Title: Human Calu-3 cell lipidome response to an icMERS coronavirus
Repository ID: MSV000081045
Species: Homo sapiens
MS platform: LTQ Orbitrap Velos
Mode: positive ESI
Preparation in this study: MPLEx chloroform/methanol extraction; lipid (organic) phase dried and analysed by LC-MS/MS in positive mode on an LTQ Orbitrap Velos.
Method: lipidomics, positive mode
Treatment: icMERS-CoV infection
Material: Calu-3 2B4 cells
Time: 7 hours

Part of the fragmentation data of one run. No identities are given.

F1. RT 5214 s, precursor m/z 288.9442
# Product m/z	intensity [%]
104.9922	100
106.0862	30
172.9718	20
174.9146	12
227.2008	13
229.0341	8

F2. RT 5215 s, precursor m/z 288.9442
# Product m/z	intensity [%]
88.0358	18
104.8977	95
106.0372	100
161.1625	4
170.1203	6
173.0432	7
187.1330	5
201.0176	6
206.9742	16
213.1401	5
217.1743	6
227.2502	37
228.9223	39
231.0966	18
243.2595	6
245.1741	6
246.1365	7
247.0679	13
270.2680	21
271.1884	41
272.2466	7

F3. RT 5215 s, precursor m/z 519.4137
# Product m/z	intensity [%]
102.1250	24
104.9194	20
104.9921	33
109.1013	28
123.1167	27
194.8788	20
195.1006	33
218.7922	22
253.1402	43
256.9909	22
363.9810	25
443.3954	24
445.2773	28
519.4077	100

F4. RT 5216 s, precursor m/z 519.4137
# Product m/z	intensity [%]
181.1659	5
235.0946	5
255.0778	5
311.2831	4
357.2784	5
387.3477	5
413.1871	8
431.4954	5
434.0149	12
434.9787	13
437.0422	13
438.0965	7
445.4514	10
457.4069	9
459.2897	36
460.5265	9
461.4241	17
462.4294	4
475.5291	7
477.4632	7
478.4362	5
483.4943	8
500.6907	5
501.5305	100
502.4956	19

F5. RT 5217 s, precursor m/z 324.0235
# Product m/z	intensity [%]
110.0339	5
137.1336	7
149.1812	5
151.0483	5
161.1886	5
168.2006	5
179.1359	27
180.0590	5
181.0293	8
191.1718	6
204.8845	6
206.1045	5
209.1244	17
221.2747	6
235.2017	15
237.1638	7
239.0299	5
249.1656	7
250.3013	5
262.2151	13
263.2617	25
264.1460	61
265.1832	28
266.1173	11
268.1605	7
277.2076	10
278.3491	8
279.2922	8
280.1275	6
281.0821	16
282.3532	6
283.1414	5
294.2394	5
305.2566	75
306.2714	100
307.2828	25

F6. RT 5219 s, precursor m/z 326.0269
# Product m/z	intensity [%]
98.9840	21
153.0702	5
163.0341	4
174.9924	5
183.0230	4
197.0786	5
216.9893	5
223.9948	20
224.9792	56
233.0361	10
245.1495	5
249.9749	11
251.0482	4
266.0058	15
266.9874	100
267.0118	17
267.9945	6

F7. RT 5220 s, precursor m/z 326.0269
# Product m/z	intensity [%]
99.0665	4
123.1074	5
133.1228	18
137.0901	11
155.1571	5
175.0323	5
177.1131	9
181.1492	6
183.1602	14
195.1454	7
197.0853	9
211.2035	6
221.1558	4
223.2470	5
233.1281	6
241.1189	6
245.0224	23
250.9909	64
253.1840	15
266.1435	25
267.0786	100
268.1422	9
269.1867	15
271.1812	12
281.1970	8
283.2579	5
284.3084	9
285.1060	21
291.2692	16
307.0098	6
309.2580	85
310.2970	17
318.0149	6
318.8655	8

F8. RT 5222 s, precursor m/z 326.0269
# Product m/z	intensity [%]
223.9787	9
224.9794	41
266.0064	39
266.9899	100

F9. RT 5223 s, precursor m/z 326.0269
# Product m/z	intensity [%]
86.1218	6
111.1169	5
123.0764	11
124.0740	5
135.1083	8
137.1226	6
181.1296	18
183.1547	13
193.1355	14
195.1991	8
207.1975	6
209.2298	5
233.1611	6
241.1385	11
244.1585	6
250.2340	5
251.2133	10
253.2641	5
263.2225	16
265.1993	21
266.1282	96
267.2307	51
268.1623	21
269.1877	6
276.2481	5
279.3486	6
280.3523	11
281.3499	7
283.3150	11
284.2829	14
289.3335	9
290.3463	16
307.3108	81
308.3364	100
309.2926	48
317.7926	6

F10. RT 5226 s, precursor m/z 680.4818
# Product m/z	intensity [%]
427.4130	7
455.4191	5
495.2791	5
506.5722	8
513.2321	6
516.4778	5
521.1196	8
531.5887	6
552.4866	5
554.2004	5
565.3137	5
567.7603	6
576.1707	5
592.4863	7
593.4000	7
595.2788	28
597.0142	5
598.3239	20
599.2550	15
604.5009	5
606.5104	7
608.5563	5
618.8208	12
620.3591	61
621.2770	9
622.5219	33
623.1729	11
624.5810	34
627.8131	5
636.7565	8
638.3495	5
644.4365	13
645.5424	9
662.5070	100
663.6548	44
672.1313	5

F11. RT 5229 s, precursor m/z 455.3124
# Product m/z	intensity [%]
136.9944	6
199.1417	5
209.0947	7
237.1250	7
238.9156	5
251.1447	6
259.0855	5
265.2010	5
267.0928	13
269.0138	13
273.1335	6
281.2519	6
283.1285	10
307.1779	7
315.2110	31
323.2397	8
325.1085	16
329.1750	32
341.2447	10
353.3307	6
359.0908	15
367.2881	9
370.2068	9
371.0327	13
373.1183	27
381.3142	10
395.2408	65
396.1215	11
397.3239	22
398.1516	6
411.3639	11
413.2650	15
419.2749	11
436.4548	20
437.3528	100
438.3607	26

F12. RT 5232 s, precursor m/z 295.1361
# Product m/z	intensity [%]
99.0972	5
123.0685	9
149.1801	9
151.1329	5
155.1224	5
157.0596	5
167.2034	5
179.0467	16
197.1899	5
207.1849	6
209.0076	6
221.1635	9
235.1602	29
236.2457	7
237.1179	48
239.2739	6
249.2499	10
251.2120	4
253.0517	9
259.1117	18
267.1494	8
276.3314	12
277.2305	100
278.2277	19

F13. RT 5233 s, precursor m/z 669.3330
# Product m/z	intensity [%]
195.0440	10
253.1792	8
283.2691	100
311.3102	78
312.3893	27
329.1871	6
340.1747	29
367.3665	6
407.3827	6
433.3455	6
469.4736	10
475.2979	9
481.5132	6
485.3632	8
487.3446	6
497.4283	8
523.5706	10
534.9108	10
551.1378	21
557.5186	6
567.1618	6
575.4006	7
584.2606	18
587.4194	19
595.2856	11
608.8932	16
609.5779	49
611.0450	70
611.8644	26
623.6639	10
625.6481	11
627.3608	9
633.6926	16
650.8369	49
651.6639	94
652.4210	70

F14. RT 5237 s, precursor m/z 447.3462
# Product m/z	intensity [%]
85.0296	29
99.0645	25
141.0338	87
148.9583	13
289.0750	100
307.1489	43
429.3657	6

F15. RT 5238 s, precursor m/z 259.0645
# Product m/z	intensity [%]
58.0611	4
111.1245	7
114.9723	7
135.1499	19
142.0851	10
147.0303	21
156.9567	47
160.9830	6
175.1254	9
177.0881	20
195.1051	6
199.1300	31
200.2022	6
202.0887	6
203.0047	12
215.0695	6
216.1552	21
217.0945	100
224.0768	4
240.2863	16
241.2520	63
242.2227	24

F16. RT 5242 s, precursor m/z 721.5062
# Product m/z	intensity [%]
109.1006	4
184.0737	100
185.0770	13

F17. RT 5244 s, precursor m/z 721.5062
# Product m/z	intensity [%]
155.0900	8
183.9547	62
375.2713	10
397.2766	34
411.4294	11
465.3252	11
475.4314	14
477.4672	9
485.3512	11
533.4462	9
551.6607	16
561.0573	10
575.5220	14
580.5815	10
588.4551	10
589.5930	12
597.7125	9
623.4604	9
633.6002	12
636.3897	21
637.1470	22
639.6380	15
645.7592	9
647.5128	10
658.6350	8
659.9768	9
661.4008	100
662.0327	9
663.3538	58
664.3940	16
675.6084	19
677.7926	15
685.5663	16
702.8326	71
703.7493	92
704.5883	42

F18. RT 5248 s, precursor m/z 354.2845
# Product m/z	intensity [%]
103.0041	100
175.0551	47
294.0342	4
336.2966	22
337.2601	19

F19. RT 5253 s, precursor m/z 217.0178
# Product m/z	intensity [%]
59.0855	4
111.0082	10
115.0433	10
155.0590	30
157.0701	100
158.0175	14
173.1217	51
199.0572	45

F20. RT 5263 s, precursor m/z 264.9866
# Product m/z	intensity [%]
221.9928	6
222.9773	100
223.9787	25
247.2430	8
264.9875	78

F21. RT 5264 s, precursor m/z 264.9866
# Product m/z	intensity [%]
81.0528	19
82.0113	11
83.1022	10
95.0972	15
97.0975	13
99.0436	10
104.9860	25
109.1253	21
111.1190	32
121.0597	26
123.1564	25
125.0703	11
135.0868	23
140.1770	11
149.1738	14
165.1450	15
167.1208	19
169.0304	13
177.1862	43
181.1258	19
182.1890	10
190.1967	13
191.2170	27
195.1797	19
201.2083	14
203.1084	10
205.0194	46
206.1011	16
207.0781	44
219.2563	19
221.1960	27
222.9711	33
229.2076	43
237.2560	15
246.2325	100
248.1421	32

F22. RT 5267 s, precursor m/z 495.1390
# Product m/z	intensity [%]
259.0652	100
383.1413	9
439.2037	37

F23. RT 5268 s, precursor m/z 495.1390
# Product m/z	intensity [%]
259.0486	100
383.2172	5
435.3817	8
437.2452	5
439.2849	73
476.5500	7
477.4697	21

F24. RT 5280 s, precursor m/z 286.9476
# Product m/z	intensity [%]
104.9148	100
155.1201	9
183.0085	4
203.1371	5
204.0410	4
205.0024	15
211.1671	5
226.2270	6
227.1153	11
228.1180	4
228.9451	18
241.1884	6
243.1552	11
244.1070	5
259.2773	6
268.1816	31
269.2586	35

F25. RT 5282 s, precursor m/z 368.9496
# Product m/z	intensity [%]
104.9922	100
106.0862	7
283.9091	5
286.9481	9
327.0783	7

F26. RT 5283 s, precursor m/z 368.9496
# Product m/z	intensity [%]
187.0892	9
237.1275	5
281.2666	5
286.9720	100
295.2621	7
308.3460	6
309.1965	24
310.2321	5
311.2289	11
324.2820	5
326.2459	5
327.0820	9
333.3356	5
350.2887	22
351.3080	29
352.3519	5

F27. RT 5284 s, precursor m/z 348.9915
# Product m/z	intensity [%]
81.0193	4
123.1055	8
149.0877	7
151.1311	9
195.1283	14
201.1256	5
233.0984	19
247.1938	4
250.0742	8
261.1868	14
267.0073	36
277.1790	10
288.3272	6
289.1718	36
291.2003	19
293.1963	4
303.2642	10
304.2544	4
305.3450	4
306.2870	11
307.1207	11
307.9848	6
313.2232	15
314.2506	4
330.3151	24
331.2864	100
332.2380	7
340.3564	20

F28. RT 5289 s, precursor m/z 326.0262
# Product m/z	intensity [%]
98.9841	20
153.0703	7
163.0338	5
216.9892	6
223.9948	22
224.9792	66
233.0365	12
249.9746	12
251.0474	5
266.0059	15
266.9876	100
267.0114	14
267.9941	5

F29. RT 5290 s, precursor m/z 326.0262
# Product m/z	intensity [%]
89.0104	6
123.1261	11
133.0323	15
137.0311	11
155.0636	4
163.0225	6
175.1053	8
183.0591	7
191.1066	5
197.0094	24
211.1066	7
221.1025	7
239.2075	11
245.1521	35
247.2752	4
248.1092	5
251.0199	59
253.1297	14
255.1554	4
257.2015	5
265.2257	6
266.0912	13
267.0198	100
268.0110	9
269.0995	8
271.3234	4
274.3427	4
280.3168	10
285.1689	11
291.3213	13
292.2696	5
299.2858	12
308.2102	38
309.1761	99
310.1374	16
318.2502	10

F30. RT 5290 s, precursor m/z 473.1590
# Product m/z	intensity [%]
103.0755	9
104.9922	22
195.0362	71
237.0832	50
296.9430	6
305.0952	5
320.9637	4
361.1576	30
399.2092	4
417.2194	100

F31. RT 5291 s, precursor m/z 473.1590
# Product m/z	intensity [%]
195.0136	10
237.0010	100
287.1904	5
391.1433	6
411.1989	4
412.4226	5
413.1786	12
415.1903	11
417.2593	73
431.4051	5
437.3800	8
454.4126	11
455.4649	26
456.4214	7

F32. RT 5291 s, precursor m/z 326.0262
# Product m/z	intensity [%]
222.9935	4
223.9785	14
224.9792	53
266.0063	40
266.9898	100

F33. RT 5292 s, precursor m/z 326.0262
# Product m/z	intensity [%]
123.0407	7
169.1016	5
177.1179	6
179.0830	4
181.0553	12
183.1256	6
193.1396	5
194.1577	5
195.1357	7
207.1458	5
211.0677	7
219.2625	5
223.2070	6
237.1111	5
238.0792	4
244.0143	5
245.2090	4
251.1012	5
253.1649	4
263.1567	4
265.1858	14
266.0724	71
266.9867	27
268.0121	13
269.2172	4
273.0833	6
279.2135	7
280.3220	10
283.1889	10
284.1168	10
289.2785	6
290.2805	7
291.3027	5
307.2057	100
308.2106	66
309.1410	22

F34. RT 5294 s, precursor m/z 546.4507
# Product m/z	intensity [%]
447.3486	28
458.5013	6
461.2195	10
462.1157	8
465.2545	4
486.3509	19
487.3826	12
488.3976	14
489.2700	12
500.3957	4
502.1463	4
504.4833	5
510.5302	8
511.4466	4
527.6248	18
528.5900	43
529.4884	100

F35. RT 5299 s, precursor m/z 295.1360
# Product m/z	intensity [%]
123.0333	6
148.9816	5
179.1253	14
181.0680	4
211.2660	5
222.1090	5
233.1491	5
234.2701	5
235.0736	26
237.1013	44
241.2708	5
249.2386	12
253.1867	10
259.2581	10
276.3331	13
277.2035	100
278.2557	17

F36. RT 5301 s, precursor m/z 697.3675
# Product m/z	intensity [%]
305.3607	12
309.2765	6
311.3145	100
323.3807	31
340.0844	14
359.2013	5
418.9085	6
447.5356	6
451.4074	6
455.4150	4
530.6169	6
533.2831	6
558.1145	5
577.6238	10
599.6797	35
609.6241	5
612.1562	10
612.9510	4
615.2333	19
620.9670	6
623.4443	7
635.5751	5
637.2239	45
638.6929	21
639.6790	23
640.6643	5
649.5994	5
651.7646	7
652.9380	7
653.7484	9
660.9929	5
661.6129	5
662.8224	5
678.9863	33
679.7880	44
680.6206	47

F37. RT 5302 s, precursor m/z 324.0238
# Product m/z	intensity [%]
179.0273	4
222.9772	27
239.0005	10
264.0037	43
264.9875	100

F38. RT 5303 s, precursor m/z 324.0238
# Product m/z	intensity [%]
123.1091	11
137.1120	6
138.9963	6
165.1362	7
179.0536	31
180.0368	6
187.0527	5
189.1752	5
191.1342	5
211.1171	6
221.1716	7
235.1282	7
239.0403	19
241.1324	6
247.2282	11
249.2574	7
250.2835	9
253.1945	6
261.1451	7
263.1682	26
264.0528	44
265.0488	24
266.2542	18
268.2388	7
277.2108	13
278.3058	6
279.3191	7
281.3207	19
282.1608	7
287.1768	12
288.2376	5
289.2032	4
295.3001	6
305.2186	68
306.1914	100
307.2538	19

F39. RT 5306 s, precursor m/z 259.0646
# Product m/z	intensity [%]
100.9218	4
109.0462	7
114.8720	5
138.0097	4
151.0824	6
156.0788	11
156.9832	83
175.1907	5
176.0502	5
177.1030	48
184.2307	6
187.1067	4
198.1477	12
199.1393	18
201.0725	7
202.1734	9
203.0862	8
215.1640	14
216.2020	12
217.0821	100
223.1809	12
231.2791	6
241.2086	72
242.2205	11

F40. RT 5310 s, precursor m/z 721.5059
# Product m/z	intensity [%]
184.0735	100
185.0766	13
397.2741	5
